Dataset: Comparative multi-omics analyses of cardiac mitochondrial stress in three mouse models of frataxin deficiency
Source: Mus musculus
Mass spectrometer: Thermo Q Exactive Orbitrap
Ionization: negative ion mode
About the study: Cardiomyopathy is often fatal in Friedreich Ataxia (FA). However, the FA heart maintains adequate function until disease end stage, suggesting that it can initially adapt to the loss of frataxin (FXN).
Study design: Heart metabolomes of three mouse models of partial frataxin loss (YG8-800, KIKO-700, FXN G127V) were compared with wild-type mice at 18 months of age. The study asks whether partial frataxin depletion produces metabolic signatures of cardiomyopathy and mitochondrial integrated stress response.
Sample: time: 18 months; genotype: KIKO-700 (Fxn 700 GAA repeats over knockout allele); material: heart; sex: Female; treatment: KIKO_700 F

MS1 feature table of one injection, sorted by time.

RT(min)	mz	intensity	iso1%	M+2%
0.75	128.031	2.9e4	-	-
0.75	189.040	1.6e4	-	-
0.75	183.066	1.4e4	-	-
0.77	109.000	4.4e4	-	-
0.77	127.997	1.4e4	-	-
0.77	189.019	1.4e4	-	-
0.77	117.075	1.3e4	-	-
0.77	173.994	1.3e4	-	-
0.77	249.061	1.3e4	-	-
0.80	121.041	3.6e4	-	-
0.80	132.057	1.3e4	-	-
0.84	204.041	1.3e4	-	-
0.84	199.097	1.3e4	-	-
0.86	146.013	2.5e4	-	-
0.86	138.067	1.5e4	-	-
0.86	116.043	1.5e4	-	-
0.86	122.036	1.3e4	-	-
0.88	128.030	2.3e4	-	-
0.88	173.035	1.6e4	-	-
0.88	269.248	1.3e4	-	-
0.88	195.077	1.3e4	-	-
0.91	303.037	1.9e4	-	-
0.93	84.009	1.3e4	-	-
0.95	145.999	1.6e4	-	-
0.95	427.053	1.3e4	-	-
0.97	151.008	1.8e4	-	-
0.97	177.055	1.4e4	-	-
0.97	148.010	1.3e4	-	-
1.02	109.000	4.4e4	-	-
1.02	128.030	2.7e4	-	-
1.04	121.041	3.4e4	-	-
1.04	195.077	1.3e4	-	-
1.04	135.003	1.2e4	-	-
1.06	242.985	1.4e4	-	-
1.06	166.993	1.4e4	-	-
1.08	110.001	4.3e4	-	-
1.08	193.014	1.6e4	-	-
1.08	248.973	1.3e4	-	-
1.08	117.023	1.3e4	-	-
1.11	125.900	1.4e4	-	-
1.11	193.025	1.3e4	-	-
1.13	148.999	1.7e4	-	-
1.13	121.031	1.5e4	-	-
1.13	100.012	1.4e4	-	-
1.15	199.072	1.6e4	-	-
1.15	145.025	1.3e4	-	-
1.15	173.056	1.3e4	-	-
1.17	121.041	3.6e4	-	-
1.17	162.077	1.3e4	-	-
1.19	144.992	1.5e4	-	-
1.22	179.902	1.8e4	-	-
1.22	431.047	1.4e4	-	-
1.22	106.041	1.3e4	-	-
1.22	113.989	1.3e4	-	-
1.24	109.001	4.5e4	-	-
1.24	112.048	2.7e4	-	-
1.24	74.962	1.6e4	-	-
1.24	119.025	1.6e4	-	-
1.24	144.041	1.3e4	-	-
1.26	149.988	7.5e4	-	-
1.26	157.033	1.7e4	-	-
1.28	110.001	3.7e4	-	-
1.28	150.044	2.5e4	-	-
1.28	82.030	1.4e4	-	-
1.31	151.008	1.7e4	-	-
1.33	112.048	2.8e4	-	-
1.33	128.031	2.6e4	-	-
1.33	128.030	2.4e4	-	-
1.33	150.004	1.9e4	-	-
1.33	151.009	1.5e4	-	-
1.33	277.144	1.5e4	-	-
1.33	138.067	1.3e4	-	-
1.35	109.000	4.1e4	-	-
1.35	169.014	1.4e4	-	-
1.42	239.067	1.7e4	-	-
1.42	187.072	1.6e4	-	-
1.42	119.025	1.5e4	-	-
1.44	140.018	1.6e4	-	-
1.46	112.048	3.1e4	-	-
1.46	128.018	1.4e4	-	-
1.46	160.025	1.3e4	-	-
1.48	109.000	4.4e4	-	-
1.48	199.134	1.4e4	-	-
1.51	194.988	1.6e4	-	-
1.51	177.048	1.6e4	-	-
1.51	147.946	1.5e4	-	-
1.51	143.021	1.5e4	-	-
1.51	83.014	1.5e4	-	-
1.51	132.900	1.3e4	-	-
1.51	177.067	1.3e4	-	-
1.53	125.900	1.7e4	-	-
1.55	229.035	1.3e4	-	-
1.57	183.077	1.3e4	-	-
1.59	149.989	8.3e4	-	-
1.59	149.988	7.8e4	-	-
1.59	149.946	3.7e4	-	-
1.59	132.057	1.3e4	-	-
1.59	181.014	1.3e4	-	-
1.62	110.001	4.3e4	-	-
1.62	119.025	1.7e4	-	-
